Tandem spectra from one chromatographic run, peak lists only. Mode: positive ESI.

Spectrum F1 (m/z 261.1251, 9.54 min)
56.068 6.6; 68.042 5.3; 76.974 5.3; 77.092 6.9; 98.033 8.0; 130.067 5.6; 131.833 6.4; 145.872 7.6; 147.063 19.2; 160.063 6.3; 165.062 5.9; 170.088 7.5; 173.079 12.4; 174.048 5.8; 175.060 100.0; 176.067 12.6; 176.883 5.9; 186.057 5.3; 187.062 6.6; 188.066 23.5; 189.075 6.9; 190.077 5.9; 236.097 5.6; 242.144 5.6; 245.109 6.1; 248.120 5.3; 259.143 5.3; 261.125 5.3

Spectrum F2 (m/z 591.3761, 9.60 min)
120.079 14.1; 155.826 20.0; 173.076 25.2; 174.078 14.4; 211.059 26.6; 213.090 14.4; 225.071 13.6; 230.927 16.0; 241.925 14.1; 267.117 13.9; 270.171 17.9; 280.860 14.4; 286.179 21.4; 287.179 16.0; 291.242 13.6; 293.054 16.2; 306.713 15.3; 314.201 14.6; 315.170 25.2; 343.216 55.8; 371.807 14.6; 382.822 16.7; 479.252 19.3; 481.257 22.8; 526.383 14.1; 531.365 13.9; 589.424 18.6; 591.376 100.0

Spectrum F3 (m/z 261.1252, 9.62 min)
56.084 7.5; 77.101 8.2; 109.974 7.7; 117.046 8.5; 119.069 6.7; 124.085 7.0; 135.888 8.3; 136.113 7.4; 146.050 7.3; 147.066 14.5; 158.054 7.9; 158.101 6.3; 159.060 9.8; 170.059 7.0; 175.057 100.0; 176.063 13.9; 177.067 8.9; 186.241 7.0; 188.066 14.4; 199.097 6.7; 200.937 8.5; 202.078 9.4; 233.100 6.7; 246.117 9.6; 247.119 7.1; 248.123 7.1; 249.130 6.7; 261.128 14.3

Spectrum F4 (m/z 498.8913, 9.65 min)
87.058 13.6; 90.974 23.8; 91.067 13.6; 145.098 14.9; 156.983 14.9; 157.986 12.1; 158.961 100.0; 172.080 12.9; 173.073 12.4; 184.079 17.1; 226.947 56.2; 242.151 27.2; 242.906 12.4; 250.882 14.1; 258.144 20.3; 261.168 12.4; 288.921 10.9; 293.892 13.4; 314.263 12.4; 318.785 13.4; 322.858 19.3; 363.174 13.6; 423.289 14.1; 496.266 16.6; 496.323 18.6; 496.402 14.4; 496.916 14.4; 497.267 13.6

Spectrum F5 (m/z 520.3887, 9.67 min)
106.069 16.8; 131.140 17.9; 171.132 27.1; 202.069 19.9; 216.820 18.2; 228.275 18.2; 232.128 33.3; 233.154 18.2; 240.917 17.2; 247.895 17.2; 250.136 100.0; 251.140 32.3; 253.187 19.9; 255.261 19.2; 268.170 26.5; 278.133 31.3; 287.071 17.9; 296.139 38.8; 313.178 18.9; 322.864 18.6; 337.140 17.9; 364.977 21.0; 389.247 19.2; 408.264 22.7; 461.352 18.2; 517.332 17.2; 518.332 17.5; 520.384 33.3

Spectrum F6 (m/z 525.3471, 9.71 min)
100.074 4.2; 129.924 3.9; 158.171 3.9; 184.811 3.9; 194.232 4.2; 196.975 3.8; 198.214 3.8; 235.163 5.4; 241.007 4.8; 252.877 3.8; 252.969 3.7; 253.732 5.5; 263.195 8.7; 267.727 3.7; 275.285 4.1; 285.143 100.0; 286.148 9.7; 287.136 3.9; 289.303 4.5; 296.065 3.9; 305.909 3.9; 312.169 5.0; 313.097 3.9; 313.174 59.2; 313.301 4.5; 314.175 20.6; 322.860 4.7; 525.350 27.2

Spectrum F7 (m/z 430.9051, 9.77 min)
89.945 9.7; 90.976 12.1; 153.068 13.9; 156.948 11.4; 158.960 100.0; 186.089 10.6; 187.068 22.8; 194.990 9.4; 207.070 16.1; 226.946 32.2; 233.066 14.1; 278.894 10.2; 286.174 12.6; 286.253 10.9; 287.179 12.1; 300.883 14.1; 321.133 9.7; 322.857 14.1; 329.247 9.9; 332.285 10.6; 365.089 12.4; 374.319 14.4; 375.278 17.3; 384.298 11.1; 393.386 14.1; 399.254 9.9; 429.300 24.8; 429.309 28.5

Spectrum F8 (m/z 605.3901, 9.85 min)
123.110 5.7; 151.073 5.1; 173.072 4.8; 207.065 12.5; 208.062 4.9; 225.032 5.7; 225.070 34.1; 226.080 5.0; 226.944 8.9; 260.724 5.6; 265.959 8.6; 286.179 5.2; 294.923 5.1; 355.074 6.5; 362.905 4.9; 453.177 4.9; 467.301 6.9; 490.308 10.4; 491.321 7.5; 493.263 11.2; 494.267 5.8; 497.276 4.9; 545.365 14.0; 546.370 6.9; 583.808 4.8; 602.427 25.8; 603.430 24.5; 605.388 100.0

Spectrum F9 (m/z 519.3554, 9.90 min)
84.884 2.1; 175.084 2.1; 190.029 2.2; 221.066 2.3; 265.856 2.8; 266.262 2.2; 269.067 2.6; 295.108 4.5; 296.106 2.5; 299.160 2.1; 304.089 2.0; 316.106 2.2; 327.085 2.3; 364.191 2.0; 368.802 2.6; 407.137 2.2; 407.231 26.4; 408.235 13.8; 409.240 2.0; 410.811 2.5; 444.035 2.3; 453.048 2.2; 459.444 2.9; 477.286 2.2; 486.345 2.4; 492.170 2.0; 517.203 2.0; 519.355 100.0

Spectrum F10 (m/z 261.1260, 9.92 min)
54.999 12.6; 57.948 14.2; 105.027 11.7; 117.954 11.5; 125.964 15.1; 133.050 12.2; 146.050 11.0; 146.072 15.8; 147.069 13.8; 152.168 11.5; 159.053 12.6; 162.050 12.6; 172.075 13.3; 174.072 16.5; 175.058 100.0; 176.064 33.3; 177.063 16.3; 186.853 11.0; 188.061 14.0; 189.075 11.7; 206.081 10.5; 232.111 11.9; 233.102 11.2; 235.127 12.6; 246.110 10.5; 247.122 13.8; 248.114 16.3; 261.129 11.0

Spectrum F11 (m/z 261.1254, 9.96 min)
87.953 8.7; 106.063 11.3; 124.884 9.7; 144.075 9.7; 146.053 15.9; 147.061 8.0; 148.060 10.3; 161.926 11.9; 163.985 9.9; 172.062 10.3; 175.059 100.0; 176.063 27.4; 177.062 9.0; 179.075 11.9; 181.087 7.8; 181.162 10.6; 187.054 9.2; 188.066 23.2; 189.077 9.6; 191.085 7.8; 217.127 10.1; 230.085 10.6; 243.980 10.1; 245.109 9.4; 246.124 11.0; 248.125 14.5; 249.140 12.9; 261.123 21.6

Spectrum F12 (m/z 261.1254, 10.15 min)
106.065 15.0; 130.067 13.5; 144.079 14.8; 146.054 21.7; 147.064 14.3; 158.056 13.5; 159.057 11.6; 175.059 100.0; 176.030 12.1; 176.067 26.3; 178.835 13.5; 187.054 15.5; 188.066 16.2; 189.076 14.3; 190.075 12.3; 199.128 11.8; 200.100 11.3; 230.094 11.8; 233.097 12.6; 234.110 12.6; 245.091 24.6; 245.117 14.0; 246.100 11.6; 246.124 15.8; 248.126 11.6; 249.137 14.3; 259.147 13.5; 261.129 46.3

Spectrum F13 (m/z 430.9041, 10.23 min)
62.080 8.6; 90.974 13.2; 128.134 12.6; 134.830 9.2; 158.961 100.0; 162.131 10.5; 167.141 9.0; 176.970 12.2; 187.985 7.8; 200.168 9.0; 226.947 28.4; 228.949 7.6; 248.058 15.3; 274.072 7.6; 282.861 10.3; 288.191 10.7; 300.872 9.9; 308.926 10.9; 311.290 13.2; 359.699 7.1; 374.250 8.6; 428.255 9.2; 428.300 8.2; 428.366 9.9; 429.245 11.6; 429.281 8.2; 429.295 10.7; 429.320 16.2

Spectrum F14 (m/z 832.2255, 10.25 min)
147.063 6.2; 149.042 9.4; 221.079 12.5; 222.080 6.3; 225.042 6.0; 239.090 15.3; 281.043 15.6; 282.045 9.4; 287.007 8.0; 299.056 27.6; 300.051 12.8; 301.055 6.4; 302.160 5.8; 303.205 6.8; 355.062 100.0; 356.064 38.6; 357.059 26.5; 369.117 8.0; 415.027 21.6; 418.031 5.9; 429.084 21.4; 430.081 7.9; 431.094 9.0; 503.101 17.3; 504.093 6.2; 505.090 10.8; 553.379 22.4; 577.128 6.8

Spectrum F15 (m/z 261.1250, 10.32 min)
95.056 12.2; 96.880 10.9; 116.050 9.4; 119.035 11.1; 128.058 9.6; 130.060 11.1; 146.060 12.6; 146.888 10.7; 147.070 11.7; 159.056 10.9; 162.042 12.2; 162.060 11.1; 166.160 12.4; 172.073 11.5; 175.058 100.0; 175.097 12.4; 176.064 19.2; 186.073 12.8; 187.073 15.0; 188.064 9.6; 189.070 10.0; 220.103 8.8; 233.116 12.2; 239.164 10.7; 245.106 11.7; 246.112 11.7; 254.848 11.7; 261.125 27.8

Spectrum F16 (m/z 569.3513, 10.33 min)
134.168 5.7; 152.033 9.8; 158.962 20.8; 226.947 100.0; 227.952 9.5; 228.119 6.6; 228.952 5.2; 240.171 6.6; 240.781 7.5; 248.970 5.9; 260.156 6.2; 269.171 5.7; 284.153 5.1; 285.170 7.2; 286.170 10.4; 354.299 5.5; 378.274 5.5; 390.837 6.2; 444.328 6.0; 484.951 5.9; 494.786 6.7; 501.388 5.7; 540.283 5.9; 540.805 7.0; 550.362 5.4; 566.570 7.5; 567.071 5.7; 567.360 6.4

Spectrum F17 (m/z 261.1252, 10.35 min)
78.971 16.5; 110.130 15.7; 122.064 12.6; 134.976 17.0; 139.181 23.2; 146.050 14.8; 147.061 24.0; 148.067 15.9; 159.061 19.0; 162.955 12.6; 172.069 14.2; 175.059 100.0; 176.063 13.1; 177.063 14.0; 181.958 17.3; 186.049 28.5; 187.048 15.9; 189.071 19.6; 202.082 15.4; 213.075 11.5; 229.069 17.3; 231.154 12.3; 232.165 17.9; 246.132 13.1; 247.116 15.1; 248.121 65.4; 249.149 13.1; 261.127 58.7

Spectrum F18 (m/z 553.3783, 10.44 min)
75.954 2.1; 125.102 2.1; 173.933 2.2; 175.951 2.2; 216.918 2.2; 226.952 2.2; 230.840 2.2; 253.897 2.4; 262.861 2.1; 263.190 9.0; 264.194 4.5; 264.295 2.6; 270.175 3.9; 300.306 2.3; 312.165 2.6; 313.065 2.6; 313.173 100.0; 313.265 2.2; 314.176 20.1; 315.172 7.9; 351.351 2.1; 380.234 2.4; 414.257 2.2; 536.844 2.4; 551.335 2.7; 551.590 2.2; 551.660 2.0; 553.378 26.2

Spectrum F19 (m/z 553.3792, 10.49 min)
95.082 3.1; 142.937 2.5; 158.883 2.6; 158.955 6.7; 203.957 3.4; 217.101 2.9; 225.979 2.7; 226.946 3.4; 230.043 2.6; 260.164 4.3; 263.193 7.2; 268.050 2.8; 269.076 2.7; 270.177 3.5; 281.209 3.9; 286.170 4.2; 296.193 2.5; 297.092 2.5; 303.025 2.9; 313.173 100.0; 314.176 16.3; 315.167 13.5; 398.924 2.7; 408.263 3.7; 420.743 2.5; 550.624 3.2; 551.349 3.7; 553.378 22.1

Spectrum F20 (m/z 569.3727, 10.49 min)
90.976 4.7; 135.869 3.6; 156.883 3.3; 158.960 31.2; 185.805 3.6; 191.947 4.6; 226.945 58.4; 227.962 3.8; 270.177 3.8; 272.155 3.4; 281.928 3.5; 282.299 3.9; 286.174 3.3; 297.082 3.6; 329.167 4.4; 364.886 3.3; 373.827 3.8; 392.325 3.9; 401.188 6.2; 407.230 3.3; 430.844 4.2; 431.091 4.2; 474.461 3.3; 508.704 4.1; 514.959 4.4; 515.537 3.8; 534.431 3.5; 569.373 100.0

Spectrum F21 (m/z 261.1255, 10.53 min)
48.960 12.3; 84.950 13.0; 99.018 11.6; 103.048 13.3; 130.062 25.6; 134.053 12.1; 138.132 15.2; 146.054 22.8; 146.098 10.9; 147.065 62.5; 148.062 12.1; 149.109 14.0; 159.066 11.1; 161.036 11.1; 162.048 12.6; 175.060 100.0; 176.059 34.1; 180.163 11.8; 186.051 12.3; 187.052 12.8; 188.066 38.6; 189.071 25.1; 218.113 12.8; 221.120 12.6; 248.098 16.1; 248.126 35.3; 259.108 11.4; 261.127 39.1

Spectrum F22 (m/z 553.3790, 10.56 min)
191.140 3.6; 216.912 3.7; 217.080 3.8; 218.051 3.6; 226.947 13.1; 248.845 4.2; 251.194 4.1; 256.050 4.4; 263.194 14.3; 264.196 5.7; 268.171 3.6; 280.994 4.0; 286.165 4.5; 288.194 4.3; 312.168 5.4; 313.083 4.4; 313.174 100.0; 314.180 21.6; 315.174 6.5; 321.233 4.5; 339.870 4.2; 485.403 4.0; 524.436 4.7; 550.598 3.9; 550.632 4.1; 551.337 9.3; 551.622 4.7; 553.379 21.3

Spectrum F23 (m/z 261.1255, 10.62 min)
56.900 15.9; 65.028 15.0; 67.945 18.7; 72.023 19.0; 89.005 14.4; 129.093 18.3; 142.182 16.5; 146.053 18.3; 147.063 20.2; 162.046 16.2; 174.061 17.4; 175.058 100.0; 176.064 20.5; 188.065 33.3; 205.163 15.0; 207.996 19.9; 228.128 16.8; 231.093 15.3; 233.115 15.9; 234.103 16.8; 235.044 16.5; 245.122 18.0; 246.107 19.0; 247.121 15.6; 248.125 20.8; 249.115 18.7; 251.995 16.2; 261.126 60.5

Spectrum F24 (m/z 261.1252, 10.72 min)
64.885 10.1; 101.079 7.6; 138.879 9.6; 144.081 9.1; 146.050 10.7; 157.090 10.3; 160.018 11.4; 160.061 8.7; 160.106 11.2; 160.948 10.0; 171.088 7.6; 175.059 100.0; 176.061 16.3; 188.066 14.7; 189.078 8.0; 200.064 10.5; 201.103 12.0; 202.086 9.8; 230.142 11.1; 231.115 14.3; 231.844 8.2; 234.113 8.3; 245.119 11.2; 246.125 11.8; 248.122 8.5; 249.133 11.6; 259.154 11.6; 261.127 19.0

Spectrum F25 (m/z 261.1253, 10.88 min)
59.020 12.3; 78.052 10.5; 87.038 13.2; 96.919 8.1; 126.883 12.1; 130.055 11.7; 135.057 9.6; 147.064 26.0; 160.078 13.5; 160.096 9.9; 167.915 8.3; 175.059 100.0; 176.067 11.9; 177.938 7.0; 188.071 20.8; 189.058 13.9; 190.086 10.1; 195.087 16.4; 218.090 12.6; 232.114 9.6; 236.134 11.2; 240.195 9.2; 245.103 8.7; 246.119 7.4; 247.081 7.4; 247.116 11.0; 248.117 16.8; 261.127 31.8

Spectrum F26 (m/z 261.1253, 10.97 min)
119.062 29.0; 130.176 24.6; 141.969 17.9; 146.056 20.2; 147.062 38.9; 148.067 18.3; 150.897 19.5; 156.888 23.8; 172.786 20.2; 175.058 100.0; 176.066 50.8; 186.065 23.8; 186.089 21.8; 187.057 19.0; 187.097 32.1; 187.182 25.4; 188.065 39.7; 189.070 39.7; 191.088 25.4; 204.101 17.9; 204.161 20.6; 215.121 24.6; 231.112 19.5; 235.102 29.8; 244.101 19.8; 246.111 18.7; 249.137 24.6; 261.128 40.9

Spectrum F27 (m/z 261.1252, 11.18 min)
49.942 17.6; 58.010 18.0; 80.008 20.1; 94.058 21.4; 146.060 18.9; 147.061 21.1; 148.067 15.8; 150.153 15.8; 155.948 19.2; 158.094 17.3; 162.055 20.4; 174.894 15.8; 175.058 100.0; 176.061 71.5; 177.074 16.1; 187.054 17.3; 188.067 28.2; 204.104 22.9; 205.106 14.5; 206.090 15.8; 217.098 13.9; 235.105 32.2; 245.119 17.3; 246.119 16.4; 247.125 14.5; 248.124 16.1; 249.121 16.1; 261.127 67.5

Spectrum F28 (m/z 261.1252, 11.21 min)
70.987 6.5; 133.053 9.9; 134.057 9.6; 135.043 7.5; 143.063 11.5; 146.056 25.2; 147.074 11.0; 148.021 8.0; 156.086 9.3; 159.078 9.6; 175.057 100.0; 176.056 8.6; 186.089 10.1; 188.067 14.2; 189.071 9.3; 190.082 8.9; 194.183 6.7; 200.100 8.1; 210.883 8.6; 222.123 7.8; 223.124 8.3; 232.068 10.2; 233.103 8.1; 245.098 15.6; 246.122 10.2; 247.122 6.9; 248.126 8.6; 261.125 19.3

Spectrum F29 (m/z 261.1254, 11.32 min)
93.958 11.1; 107.044 10.6; 108.914 9.9; 134.983 11.1; 135.001 5.6; 146.061 7.2; 147.065 12.1; 148.069 10.9; 159.066 11.1; 174.051 11.6; 175.058 100.0; 175.131 6.8; 176.060 23.2; 176.130 8.5; 186.054 8.0; 187.046 11.6; 188.064 18.6; 189.061 14.7; 202.080 10.6; 231.088 13.3; 232.099 14.2; 244.111 10.6; 245.126 11.8; 246.100 9.9; 247.103 10.1; 248.123 13.3; 249.162 11.1; 261.128 39.4

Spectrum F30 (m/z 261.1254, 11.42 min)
86.066 6.2; 90.023 6.9; 114.994 9.2; 117.055 8.6; 118.058 7.6; 130.062 7.9; 146.055 8.8; 147.066 6.3; 153.043 10.0; 158.054 7.7; 159.066 9.3; 162.055 6.2; 170.139 8.2; 172.073 7.5; 172.112 7.7; 175.058 100.0; 176.065 7.6; 188.066 8.0; 189.072 8.3; 192.162 9.2; 202.092 7.6; 217.080 7.5; 221.099 9.5; 245.114 6.5; 246.106 6.6; 247.111 8.8; 248.120 12.2; 261.125 15.8

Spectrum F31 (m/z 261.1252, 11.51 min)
75.042 9.2; 77.931 11.4; 82.889 10.6; 90.098 10.4; 92.922 9.7; 118.062 9.7; 130.067 10.3; 133.952 13.2; 143.933 8.8; 147.065 8.5; 159.061 8.3; 159.086 9.6; 162.050 7.9; 167.063 8.8; 175.056 100.0; 187.092 9.4; 188.068 19.3; 216.103 10.3; 217.086 11.7; 222.100 8.1; 226.242 8.3; 230.091 8.3; 233.100 10.4; 244.103 11.5; 245.119 22.0; 246.122 9.9; 248.121 22.5; 261.126 24.7

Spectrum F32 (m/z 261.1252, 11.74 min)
70.083 14.0; 103.052 10.8; 123.941 11.0; 134.150 11.5; 146.058 10.1; 163.003 10.1; 172.000 13.1; 173.089 11.0; 174.048 12.6; 175.059 100.0; 175.102 11.3; 176.064 14.0; 177.066 11.5; 188.063 33.8; 189.071 14.0; 190.080 10.6; 192.796 15.2; 210.871 12.0; 219.773 12.6; 225.235 14.0; 231.100 9.9; 233.963 11.3; 245.115 21.8; 246.114 12.6; 247.126 12.9; 248.136 12.9; 249.155 12.2; 261.122 26.9

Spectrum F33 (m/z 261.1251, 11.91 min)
61.064 12.6; 107.962 16.2; 113.896 18.5; 120.897 7.0; 121.908 7.0; 129.068 13.9; 129.919 14.6; 130.058 15.2; 146.055 17.2; 147.060 12.2; 151.810 17.5; 175.059 100.0; 175.790 7.9; 176.064 17.2; 177.869 9.6; 178.068 19.5; 179.163 11.3; 180.208 8.3; 188.067 36.1; 202.094 21.8; 233.118 18.9; 234.124 15.2; 245.110 18.9; 247.114 21.8; 248.122 16.2; 250.038 15.2; 259.109 16.6; 261.127 66.2

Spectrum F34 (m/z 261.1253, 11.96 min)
89.027 12.6; 91.030 13.5; 104.046 13.1; 112.137 12.1; 114.862 13.5; 115.013 18.1; 117.055 14.0; 119.856 16.1; 121.976 13.3; 146.054 15.7; 147.062 27.6; 148.069 16.6; 159.073 15.4; 162.046 12.8; 163.054 10.4; 175.058 100.0; 176.059 45.6; 188.062 18.1; 189.067 12.8; 194.091 14.0; 201.140 13.3; 216.170 13.3; 218.087 11.9; 233.097 11.2; 246.172 13.3; 248.129 11.9; 259.172 12.4; 261.125 28.0

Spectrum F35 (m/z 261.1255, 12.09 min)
120.024 11.6; 145.916 9.8; 146.052 13.1; 147.066 20.2; 159.066 12.7; 170.064 11.1; 171.171 14.0; 174.040 10.2; 174.119 11.8; 175.058 100.0; 176.066 29.8; 188.065 13.1; 189.075 21.6; 195.037 9.1; 202.076 10.4; 216.085 10.2; 217.077 12.2; 237.006 10.2; 246.119 7.6; 247.122 8.0; 248.130 13.3; 249.118 12.4; 249.152 12.2; 259.133 10.4; 259.175 10.0; 261.123 21.3

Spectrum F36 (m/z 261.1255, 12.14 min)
58.090 23.5; 82.042 19.7; 92.949 15.4; 131.064 23.5; 134.851 18.5; 146.051 16.2; 147.066 15.8; 159.071 16.2; 160.063 21.2; 172.846 22.0; 173.110 19.7; 175.058 100.0; 176.062 53.3; 187.057 37.4; 188.069 19.3; 189.070 21.2; 200.145 14.7; 212.266 21.6; 218.948 15.1; 219.098 18.5; 234.100 22.4; 238.002 17.4; 239.921 23.9; 245.091 16.2; 245.119 21.6; 247.119 25.5; 248.125 21.2; 249.127 20.8

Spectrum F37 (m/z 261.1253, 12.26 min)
83.921 23.1; 94.124 26.1; 127.119 20.5; 128.042 20.8; 146.055 18.2; 147.063 17.4; 149.068 20.8; 167.053 18.6; 175.060 100.0; 176.064 69.0; 180.080 20.5; 186.084 20.8; 188.064 22.0; 189.071 22.3; 194.097 20.5; 198.035 20.1; 200.109 22.7; 202.078 18.9; 206.088 18.9; 212.118 26.1; 214.119 20.1; 217.083 21.2; 218.178 18.6; 232.259 20.5; 246.997 21.6; 247.120 30.3; 249.127 22.7; 261.123 65.1

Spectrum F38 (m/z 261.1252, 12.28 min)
75.994 11.7; 92.862 10.2; 96.069 16.8; 117.046 15.7; 117.857 14.2; 133.049 16.0; 146.059 14.2; 147.066 15.7; 147.818 12.0; 158.815 10.4; 159.062 11.7; 162.118 11.1; 167.084 9.8; 175.058 100.0; 175.131 9.8; 176.060 9.1; 188.069 19.1; 189.068 15.5; 194.075 15.5; 217.171 10.6; 232.123 9.8; 234.116 12.9; 245.115 12.6; 246.113 12.0; 247.127 13.1; 248.133 22.2; 259.099 10.0; 261.128 44.8

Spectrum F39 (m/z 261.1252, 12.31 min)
105.128 9.6; 130.012 12.3; 144.076 11.0; 147.066 10.8; 159.065 10.0; 162.048 8.9; 170.960 9.8; 175.058 100.0; 176.063 20.2; 177.815 6.8; 184.065 5.9; 184.092 9.8; 187.051 9.3; 188.066 17.6; 189.007 15.7; 189.072 13.0; 191.859 9.1; 208.099 8.3; 233.107 14.4; 244.092 11.5; 245.109 18.5; 246.123 11.9; 247.097 10.4; 247.127 21.7; 248.127 13.4; 259.127 10.8

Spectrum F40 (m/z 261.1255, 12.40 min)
45.950 33.5; 86.875 27.6; 98.860 35.3; 119.069 29.4; 128.865 24.7; 133.046 30.6; 138.053 27.6; 147.063 63.5; 159.088 45.9; 161.061 32.9; 163.051 25.3; 175.059 100.0; 186.087 30.6; 188.068 36.5; 189.070 27.6; 200.103 36.5; 202.086 27.6; 228.056 30.0; 232.105 35.9; 232.896 24.7; 233.100 30.0; 244.123 30.0; 245.114 38.2; 246.984 42.3; 247.125 56.5; 248.132 61.2; 257.711 29.4; 261.126 85.9

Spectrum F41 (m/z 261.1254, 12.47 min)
57.040 13.4; 63.949 10.4; 127.986 9.9; 130.062 12.1; 142.061 8.7; 147.066 12.1; 149.066 13.8; 162.131 13.1; 163.059 14.8; 175.059 100.0; 175.139 14.1; 176.061 24.8; 181.176 12.1; 185.076 12.6; 188.059 13.6; 189.070 15.8; 200.106 9.2; 221.120 9.9; 233.097 10.4; 234.112 16.7; 242.147 7.0; 245.116 18.2; 246.113 12.1; 247.119 12.9; 248.131 13.1; 249.143 10.9; 259.207 11.9; 261.123 34.0

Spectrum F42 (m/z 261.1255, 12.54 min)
52.979 10.7; 63.940 10.1; 102.929 12.8; 103.008 10.9; 130.062 9.9; 134.057 10.5; 137.945 9.9; 144.033 10.3; 144.136 13.6; 146.055 14.3; 147.067 22.9; 148.103 12.0; 162.051 11.3; 175.058 100.0; 176.062 27.5; 186.125 10.5; 188.067 21.6; 189.141 12.6; 198.197 13.2; 199.091 11.3; 207.099 9.6; 223.124 14.1; 233.096 10.1; 244.108 10.3; 245.119 10.9; 248.131 10.9; 249.155 10.1; 261.125 47.4

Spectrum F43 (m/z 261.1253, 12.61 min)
52.022 12.3; 84.943 14.4; 113.934 9.9; 146.052 14.2; 147.052 11.3; 148.106 10.8; 157.886 15.4; 159.063 25.5; 166.126 10.6; 174.051 11.1; 175.058 100.0; 176.027 13.0; 176.064 15.6; 181.224 15.4; 187.054 11.5; 188.066 11.3; 201.047 13.0; 209.119 10.6; 219.081 12.5; 233.106 13.9; 235.130 15.6; 245.131 10.1; 246.131 13.5; 248.128 20.7; 249.140 11.1; 257.293 10.6; 259.111 14.2; 261.128 40.4

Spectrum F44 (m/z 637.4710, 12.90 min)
158.960 20.8; 206.161 3.3; 206.218 4.0; 221.129 3.4; 226.945 100.0; 228.951 8.0; 263.194 6.5; 286.189 3.5; 298.850 3.9; 313.176 47.8; 314.179 14.1; 347.283 10.8; 357.135 3.2; 358.147 3.8; 362.913 7.6; 364.924 3.2; 388.866 3.6; 389.859 3.7; 397.266 25.8; 398.269 7.2; 400.270 3.5; 468.006 4.1; 480.821 4.4; 605.870 3.2; 606.801 3.6; 634.534 4.2; 635.101 4.8; 637.470 47.3

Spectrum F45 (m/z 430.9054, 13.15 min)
70.072 11.2; 90.973 11.8; 95.925 8.1; 97.940 9.9; 128.944 8.5; 156.923 9.5; 158.960 100.0; 159.008 9.1; 159.965 9.9; 203.216 10.3; 205.887 9.7; 222.933 11.4; 226.945 49.1; 227.129 12.8; 233.127 11.2; 276.163 13.6; 284.157 8.5; 306.226 10.5; 311.273 9.3; 312.281 10.3; 333.283 12.4; 341.871 8.1; 365.100 9.5; 366.282 13.0; 380.037 9.9; 387.354 8.9; 402.308 8.9; 429.177 11.0

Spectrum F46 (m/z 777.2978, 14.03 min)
121.116 7.5; 183.192 8.4; 212.057 7.9; 228.750 7.9; 248.092 9.1; 383.094 8.5; 400.706 7.9; 405.001 14.6; 405.998 11.7; 411.089 7.8; 421.032 100.0; 422.034 29.9; 423.031 18.6; 424.029 11.2; 425.015 7.8; 428.860 10.3; 439.045 17.6; 441.041 10.4; 463.078 54.2; 464.079 27.4; 498.141 7.8; 507.772 9.5; 515.078 9.5; 516.060 7.4; 519.157 9.5; 596.069 8.6; 627.664 8.0; 627.718 8.0

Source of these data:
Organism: Pseudomonas aeruginosa
MS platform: maXis
Extract: crude extract
Strain: clinical isolate
Method: maXis
Study: Pseudomonas aeruginosa clinic isolates crude extraction Dataset
Repository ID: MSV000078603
